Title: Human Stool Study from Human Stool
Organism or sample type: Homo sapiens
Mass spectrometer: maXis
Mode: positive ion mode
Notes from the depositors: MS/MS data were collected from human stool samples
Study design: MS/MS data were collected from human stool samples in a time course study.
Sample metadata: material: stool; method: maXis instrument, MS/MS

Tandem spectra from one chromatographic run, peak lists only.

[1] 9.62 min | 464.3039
over 60%: 292.296
25 to 60%: 293.298 / 310.302
5 to 25%: 155.007 / 167.065 / 143.088 / 141.064 / 390.280 / 189.125 / 155.114 / 430.199 / 131.090 / 327.176 / 110.099 / 147.086 / 345.176 / 367.078 / 311.302 / 446.310 / 447.290 / 195.006 / 357.026

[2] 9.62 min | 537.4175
over 60%: 114.090
25 to 60%: 259.159
5 to 25%: 257.143 / 160.093 / 495.334 / 145.100 / 324.309 / 496.339 / 215.135 / 431.251 / 217.151 / 175.081 / 392.341 / 189.067 / 105.074 / 393.353 / 287.135 / 107.094 / 112.077 / 282.128 / 366.233 / 217.094

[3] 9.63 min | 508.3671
over 60%: 104.106 / 184.068 / 508.369
25 to 60%: 124.999 / 155.008
5 to 25%: 185.076 / 149.086 / 159.115 / 172.115 / 337.204 / 452.221 / 290.262 / 313.270 / 337.257 / 147.115 / 344.045 / 398.415 / 99.991 / 114.087 / 491.368 / 407.316 / 465.330

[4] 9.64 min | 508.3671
over 60%: 104.105 / 184.070
25 to 60%: 508.371
5 to 25%: 125.000 / 179.107 / 407.323 / 231.131 / 165.088 / 132.099 / 313.266 / 185.095 / 467.345 / 139.112 / 136.998 / 195.003 / 153.054 / 428.180 / 245.138 / 167.060 / 407.264 / 237.846 / 282.135

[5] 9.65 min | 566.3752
over 60%: 165.089
5 to 25%: 166.090 / 294.213 / 427.352 / 293.204 / 227.118 / 358.283 / 327.175 / 175.148 / 428.349 / 177.089 / 171.115 / 191.111 / 294.050 / 439.887 / 209.111 / 291.133 / 539.260 / 285.221 / 152.079 / 295.164 / 235.214

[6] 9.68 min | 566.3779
over 60%: 165.088
5 to 25%: 293.202 / 427.354 / 201.121 / 146.062 / 327.185 / 225.129 / 205.109 / 275.192 / 166.091 / 548.352 / 321.231 / 365.002 / 452.132 / 133.085 / 219.134 / 294.200 / 115.036 / 337.203 / 203.175 / 191.106 / 359.208

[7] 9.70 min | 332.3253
over 60%: 332.327 / 240.262
25 to 60%: 91.054
5 to 25%: 330.337 / 140.002 / 241.273 / 241.122 / 119.086 / 128.913 / 303.125 / 325.158 / 121.101 / 245.117 / 244.128 / 266.268 / 160.122 / 258.033 / 184.110 / 186.886 / 95.088 / 200.026 / 193.126

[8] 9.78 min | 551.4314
over 60%: 128.105 / 273.177
25 to 60%: 406.360 / 274.178 / 227.169 / 229.152 / 114.088
5 to 25%: 156.065 / 220.050 / 379.253 / 231.166 / 407.356 / 303.259 / 231.129 / 129.107 / 136.930 / 215.135 / 325.203 / 371.208 / 197.129 / 347.364 / 271.163

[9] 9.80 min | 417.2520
over 60%: 417.254
25 to 60%: 119.083 / 137.055 / 315.227
5 to 25%: 159.118 / 323.263 / 131.084 / 133.099 / 359.288 / 415.233 / 147.118 / 161.130 / 177.161 / 215.171 / 151.071 / 187.145 / 177.123 / 214.164 / 109.101 / 163.146 / 337.195 / 149.133

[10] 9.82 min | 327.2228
over 60%: 327.225
5 to 25%: 325.210 / 93.073 / 221.106 / 311.199 / 104.065 / 195.106 / 157.098 / 145.094 / 223.106 / 172.011 / 179.114 / 278.069 / 185.133 / 295.155 / 129.091 / 183.121 / 59.929 / 121.006 / 197.023 / 251.106 / 267.196

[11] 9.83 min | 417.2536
over 60%: 417.252
25 to 60%: 175.146 / 357.232 / 163.071 / 135.116 / 341.276 / 327.175
5 to 25%: 121.103 / 383.333 / 137.057 / 161.130 / 243.211 / 109.100 / 229.191 / 339.224 / 245.211 / 359.285 / 216.177 / 324.280 / 117.067 / 201.157 / 162.138

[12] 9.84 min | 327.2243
over 60%: 327.224
5 to 25%: 169.098 / 325.213 / 234.181 / 269.133 / 139.021 / 109.110 / 230.141 / 147.115 / 219.175 / 267.125 / 269.221 / 323.268 / 105.063 / 139.102 / 144.086 / 212.080 / 264.937 / 311.077 / 181.098 / 284.108 / 217.173

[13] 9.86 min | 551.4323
over 60%: 273.174 / 114.090 / 128.105
5 to 25%: 392.343 / 274.177 / 231.172 / 227.171 / 128.070 / 271.154 / 174.112 / 184.068 / 393.356 / 303.262 / 431.222 / 116.082 / 197.163 / 549.308 / 317.264 / 160.093 / 126.058 / 165.136 / 209.146

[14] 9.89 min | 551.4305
over 60%: 273.176 / 114.090
25 to 60%: 128.105 / 174.109
5 to 25%: 231.166 / 228.173 / 129.111 / 392.340 / 315.148 / 131.085 / 184.125 / 406.364 / 227.172 / 153.066 / 372.260 / 165.054 / 274.190 / 134.043 / 95.055 / 223.142 / 295.197 / 132.099

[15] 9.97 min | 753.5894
over 60%: 359.288
25 to 60%: 360.291
5 to 25%: 341.279 / 149.131 / 323.269 / 163.145 / 195.135 / 249.181 / 177.160 / 263.195 / 223.165 / 135.115 / 235.166 / 209.149 / 181.118 / 237.182 / 217.193 / 245.220 / 191.177
up to 5%: 205.155 / 109.100 / 361.296

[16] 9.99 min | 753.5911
over 60%: 359.289
25 to 60%: 360.292
5 to 25%: 341.277 / 149.130 / 195.134 / 323.267 / 135.116 / 163.145 / 209.149 / 249.180 / 263.195 / 177.161 / 245.222 / 181.119
up to 5%: 223.166 / 169.120 / 205.155 / 217.190 / 361.295 / 191.176 / 235.165 / 342.281

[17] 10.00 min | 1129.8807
over 60%: 359.289
5 to 25%: 360.292 / 341.277 / 323.267
up to 5%: 195.135 / 223.164 / 149.130 / 249.180 / 342.280 / 263.195 / 245.222 / 177.160 / 191.176 / 361.294 / 237.181 / 163.145 / 209.149 / 169.120 / 151.146 / 324.272 / 135.116 / 203.176

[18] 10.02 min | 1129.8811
over 60%: 359.289
25 to 60%: 360.292
5 to 25%: 341.279 / 323.269 / 209.149
up to 5%: 177.160 / 169.120 / 263.195 / 195.134 / 223.166 / 237.180 / 163.146 / 149.130 / 342.282 / 245.222 / 249.182 / 191.176 / 361.294 / 181.118 / 205.191 / 235.165 / 277.212

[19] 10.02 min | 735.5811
over 60%: 359.286 / 360.294
25 to 60%: 135.115 / 191.177 / 341.277
5 to 25%: 301.136 / 323.266 / 342.278 / 263.198 / 137.130 / 249.180 / 149.132 / 163.145 / 213.164 / 151.116 / 195.135 / 177.162 / 181.119 / 209.151 / 235.163 / 203.173 / 95.085

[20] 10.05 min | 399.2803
over 60%: 135.116 / 149.130 / 359.289 / 107.084 / 323.270 / 213.162
25 to 60%: 163.146 / 109.099 / 189.160 / 161.129 / 341.280 / 121.101 / 215.174 / 167.103 / 147.115 / 195.136 / 145.100 / 175.146 / 133.101 / 95.086 / 263.195
5 to 25%: 245.221

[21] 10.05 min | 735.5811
over 60%: 359.288
25 to 60%: 323.268
5 to 25%: 324.270 / 163.143 / 263.196 / 149.130 / 341.276 / 249.183 / 353.193 / 151.110 / 195.133 / 301.134 / 322.227 / 221.155 / 107.088 / 135.112 / 457.324 / 491.304 / 195.152 / 277.205 / 319.214 / 141.097

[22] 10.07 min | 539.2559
over 60%: 539.256
5 to 25%: 480.241 / 481.253 / 451.212 / 301.139
up to 5%: 537.334 / 128.103 / 327.225 / 522.269 / 537.296 / 245.049 / 324.290 / 165.088 / 270.148 / 479.230 / 151.140 / 213.150 / 60.078 / 199.122 / 168.069 / 325.216 / 302.149

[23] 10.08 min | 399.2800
over 60%: 149.131 / 135.116 / 323.267 / 359.290 / 189.163
25 to 60%: 215.173 / 187.147 / 121.100 / 107.085 / 159.113 / 133.099 / 163.147 / 249.178 / 147.114 / 263.194 / 195.134 / 229.191 / 105.068 / 201.164 / 341.282 / 161.127 / 324.270

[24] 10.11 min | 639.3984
over 60%: 639.395 / 363.210
5 to 25%: 301.137 / 364.210 / 637.381 / 336.248 / 307.227 / 343.214 / 341.207 / 454.546 / 302.143 / 215.135 / 308.225 / 327.231 / 319.222 / 361.272 / 282.179 / 356.219 / 249.023 / 159.103 / 363.281 / 418.038

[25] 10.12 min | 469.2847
over 60%: 155.009
25 to 60%: 98.984
5 to 25%: 173.017 / 133.106 / 151.072 / 95.084 / 133.030 / 156.011 / 413.208 / 229.043
up to 5%: 324.310 / 226.142 / 342.238 / 421.356 / 203.150 / 308.248 / 172.050 / 171.108 / 369.305 / 153.143 / 142.085 / 78.994

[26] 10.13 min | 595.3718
over 60%: 595.371 / 319.219
25 to 60%: 301.137
5 to 25%: 320.221 / 300.136 / 321.176 / 162.092 / 317.207 / 319.148 / 180.098 / 197.124 / 535.295 / 302.133 / 318.208 / 301.188 / 149.023 / 307.221 / 297.066 / 509.286 / 375.185 / 552.279 / 299.126

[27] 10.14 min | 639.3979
over 60%: 639.397 / 301.135
25 to 60%: 363.207
5 to 25%: 361.264 / 364.214 / 341.200 / 302.140 / 313.213 / 360.199 / 484.419 / 335.243 / 194.099 / 419.119 / 341.292 / 343.161 / 364.179 / 275.147 / 327.225 / 171.106 / 365.175 / 343.230 / 177.056

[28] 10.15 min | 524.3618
over 60%: 184.070
5 to 25%: 341.298 / 524.362 / 104.105 / 124.999 / 506.350 / 185.073 / 342.303
up to 5%: 258.106 / 173.017 / 186.079 / 354.287 / 199.031 / 166.061 / 98.984 / 165.097 / 269.163 / 447.286 / 267.262 / 155.006 / 521.304 / 304.161

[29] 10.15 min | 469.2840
over 60%: 155.008
25 to 60%: 98.984
5 to 25%: 173.018 / 229.042 / 156.013 / 217.113 / 321.281 / 369.299 / 173.092 / 253.066 / 429.189 / 321.153 / 335.086
up to 5%: 134.094 / 184.068 / 194.116 / 184.021 / 179.117 / 467.334 / 97.061 / 151.083 / 229.153

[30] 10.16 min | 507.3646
over 60%: 185.125 / 132.099 / 231.134 / 143.116 / 142.083
25 to 60%: 339.282 / 407.317 / 408.325 / 195.002 / 133.105 / 140.066 / 155.069 / 461.258 / 421.202 / 135.116 / 269.032 / 232.132 / 361.317 / 156.887 / 284.061 / 187.110 / 165.123
